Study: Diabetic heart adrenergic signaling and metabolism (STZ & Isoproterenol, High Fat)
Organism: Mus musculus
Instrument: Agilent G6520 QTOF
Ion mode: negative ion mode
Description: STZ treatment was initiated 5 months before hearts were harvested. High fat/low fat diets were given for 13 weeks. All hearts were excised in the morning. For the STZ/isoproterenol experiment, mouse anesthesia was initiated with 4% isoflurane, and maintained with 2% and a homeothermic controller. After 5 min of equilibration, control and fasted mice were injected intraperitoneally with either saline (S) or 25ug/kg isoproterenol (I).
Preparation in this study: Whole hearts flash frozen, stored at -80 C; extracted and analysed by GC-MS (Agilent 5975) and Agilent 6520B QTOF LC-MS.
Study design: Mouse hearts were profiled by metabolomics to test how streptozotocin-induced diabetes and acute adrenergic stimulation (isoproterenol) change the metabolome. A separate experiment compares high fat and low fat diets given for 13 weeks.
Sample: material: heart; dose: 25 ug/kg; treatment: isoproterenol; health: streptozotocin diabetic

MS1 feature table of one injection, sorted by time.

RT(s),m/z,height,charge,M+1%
1478,506.009,1.8e3,1,23
1478,370.852,1.1e3,-,-
1478,947.083,9.8e2,-,-
1481,260.904,1.1e3,-,-
1482,293.876,1.3e3,-,-
1483,398.844,8.7e2,-,-
1486,156.936,1.5e3,-,-
1489,260.905,1.3e3,-,-
1489,314.891,9.6e2,-,-
1490,314.887,9.6e2,-,-
1492,366.871,1.0e3,-,-
1493,332.842,8.7e2,-,-
1493,347.021,8.5e2,-,-
1497,311.893,9.2e2,-,-
1499,426.006,8.3e2,-,-
1500,370.852,1.0e3,-,-
1501,259.908,1.5e3,-,-
1504,314.886,9.6e2,-,-
1505,116.949,1.3e3,-,-
1507,314.891,1.1e3,-,-
1510,338.880,1.3e3,-,-
1511,965.966,1.6e3,1,26
1513,210.919,2.2e3,-,-
1513,441.997,8.6e2,-,-
1515,440.851,9.9e2,-,-
1516,330.901,9.7e2,-,-
1518,808.080,9.0e2,-,-
1522,380.887,8.8e2,-,-
1525,318.870,8.8e2,-,-
1528,230.904,9.2e2,-,-
1529,372.955,1.0e3,-,-
1531,397.847,1.1e3,-,-
1532,330.900,9.6e2,-,-
1534,173.947,2.0e3,-,-
1536,311.891,9.9e2,-,-
1541,198.943,2.2e3,-,-
1543,174.944,1.6e3,-,-
1548,318.872,8.7e2,-,-
1549,364.872,1.9e3,-,-
1549,256.223,9.1e2,-,-
1551,603.936,1.0e3,-,-
1552,293.877,1.0e3,-,-
1553,505.968,2.3e3,-,-
1556,312.892,2.3e3,-,-
1559,194.909,1.9e3,-,-
1560,257.911,2.1e3,-,-
1560,138.931,1.1e3,-,-
1560,370.852,1.1e3,-,-
1561,318.870,8.6e2,-,-
1562,744.056,2.6e3,1,30
1562,337.882,1.5e3,-,-
1562,766.071,1.4e3,-,-
1562,311.892,8.7e2,-,-
1563,116.951,1.5e3,-,-
1563,371.522,1.2e3,-,-
1564,155.937,1.5e3,-,-
1565,398.844,9.5e2,-,-
1565,294.878,8.8e2,-,-
1566,447.985,3.4e3,1,16
1567,335.886,1.7e3,-,-
1568,330.902,1.1e3,-,-
1569,372.955,1.1e3,-,-
1569,534.788,1.1e3,-,-
1569,485.964,9.3e2,-,-
1570,262.993,3.0e3,-,-
1570,191.009,1.5e3,-,-
1571,338.880,1.2e3,-,-
1572,330.895,9.5e2,-,-
1573,380.889,8.3e2,-,-
1574,314.890,1.3e3,-,-
1574,397.846,1.2e3,-,-
1575,174.944,1.8e3,-,-
1575,259.908,1.5e3,-,-
1576,440.854,1.4e3,-,-
1577,395.850,1.0e3,-,-
1580,275.093,9.1e2,-,-
1584,314.888,8.5e2,-,-
1585,136.928,3.6e3,-,-
1585,174.945,1.6e3,-,-
1586,366.871,9.4e2,-,-
1587,272.870,2.3e3,-,-
1587,489.263,1.1e3,-,-
1588,258.976,3.2e3,1,17
1589,174.050,8.4e2,-,-
1590,179.023,9.9e2,-,-
1591,489.254,1.1e3,-,-
1592,432.245,1.2e3,-,-
1592,473.261,1.1e3,-,-
1592,592.294,8.8e2,-,-
1592,574.277,8.3e2,-,-
1593,663.324,1.0e3,-,-
1594,515.263,8.5e2,-,-
1595,635.331,1.2e3,-,-
1595,682.328,8.5e2,-,-
1595,390.229,8.3e2,-,-
1596,607.354,1.3e3,-,-
1596,587.284,1.3e3,-,-
1596,667.324,9.1e2,-,-
1596,671.319,8.8e2,-,-
1596,418.226,8.3e2,-,-
1596,609.325,8.3e2,-,-
1597,214.903,2.2e3,-,-
1597,475.278,1.3e3,-,-
1597,488.260,9.7e2,-,-
1597,697.324,9.6e2,-,-
1597,515.262,8.9e2,-,-
1597,691.334,8.3e2,-,-
1597,739.336,8.3e2,-,-
1598,287.898,1.6e3,-,-
1598,617.325,1.3e3,-,-
1598,709.330,8.4e2,-,-
1599,727.341,1.2e3,1,67
1599,675.332,9.0e2,1,58
1599,711.322,8.7e2,-,-
1600,699.357,1.5e3,1,58
1600,416.250,1.3e3,-,-
1600,459.287,1.3e3,-,-
1600,643.337,1.3e3,-,-
1600,753.350,1.1e3,1,67
1600,711.334,8.3e2,-,-
1601,288.895,4.0e3,-,-
1601,601.298,1.8e3,-,-
1601,503.261,1.2e3,-,-
1601,661.342,1.1e3,-,-
1601,435.263,9.7e2,-,-
1601,473.268,9.7e2,-,-
1601,637.327,8.8e2,-,-
1601,767.350,8.7e2,-,-
1602,234.910,3.9e3,-,-
1602,449.270,1.4e3,-,-
1602,489.261,1.4e3,-,-
1602,643.332,1.2e3,-,-
1603,501.244,9.9e2,-,-
1603,645.326,9.1e2,-,-
1603,700.348,8.3e2,-,-
1604,489.267,1.3e3,-,-
1604,591.307,1.2e3,-,-
1604,501.250,9.2e2,-,-
1605,673.339,1.4e3,-,-
1605,920.213,1.0e3,-,-
1605,735.336,9.0e2,-,-
1605,311.892,8.3e2,-,-
1606,210.919,2.6e3,-,-
1606,461.258,1.8e3,1,44
1606,581.342,1.2e3,-,-
1606,309.085,1.1e3,-,-
1606,390.235,1.1e3,-,-
1607,433.276,3.7e3,1,35
1607,157.113,2.2e3,-,-
1607,407.261,2.0e3,-,-
1607,503.254,1.2e3,-,-
1607,309.089,1.1e3,-,-
1607,242.163,1.1e3,-,-
1607,330.900,1.0e3,-,-
1607,609.298,8.8e2,-,-
1609,635.296,3.9e3,1,40
1609,487.263,2.1e3,1,37
1609,257.911,1.6e3,-,-
1609,402.996,1.2e3,-,-
1610,290.043,1.7e3,-,-
1610,636.294,1.3e3,-,-
1611,679.190,2.1e3,-,-
1611,447.256,1.5e3,-,-
1611,116.953,1.3e3,-,-
1611,563.095,1.2e3,-,-
1611,617.320,9.7e2,-,-
1611,446.997,9.5e2,-,-
1611,383.052,9.4e2,-,-
1612,565.251,3.5e3,1,37
1612,589.250,2.5e3,-,-
1612,681.189,1.4e3,-,-
1612,393.012,1.1e3,-,-
1612,176.032,8.4e2,-,-
1613,563.235,1.4e3,-,-
1613,735.333,8.5e2,-,-
1614,171.128,2.1e3,-,-
1615,611.290,3.6e3,1,39
1615,280.968,1.5e3,-,-
1615,590.258,1.0e3,-,-
1615,675.337,9.4e2,-,-
1615,316.868,8.7e2,-,-
1618,399.036,2.6e3,1,44
1618,330.963,1.9e3,-,-
1619,489.262,9.7e2,-,-
1619,400.034,8.4e2,-,-
1620,1123.511,1.7e3,-,-
1621,380.959,2.7e3,-,-
1621,444.955,1.3e3,-,-
1622,1123.128,1.0e3,2,116
1622,1123.758,8.5e2,-,-
1623,430.954,3.5e3,1,14
1623,567.265,3.4e3,1,39
1623,494.949,1.8e3,-,-
1624,407.258,1.4e3,-,-
1624,423.026,1.1e3,-,-
1625,199.161,1.5e3,-,-
1625,603.937,1.3e3,-,-
1626,667.294,1.9e3,1,48
1626,257.912,1.7e3,-,-
1626,544.944,1.3e3,-,-
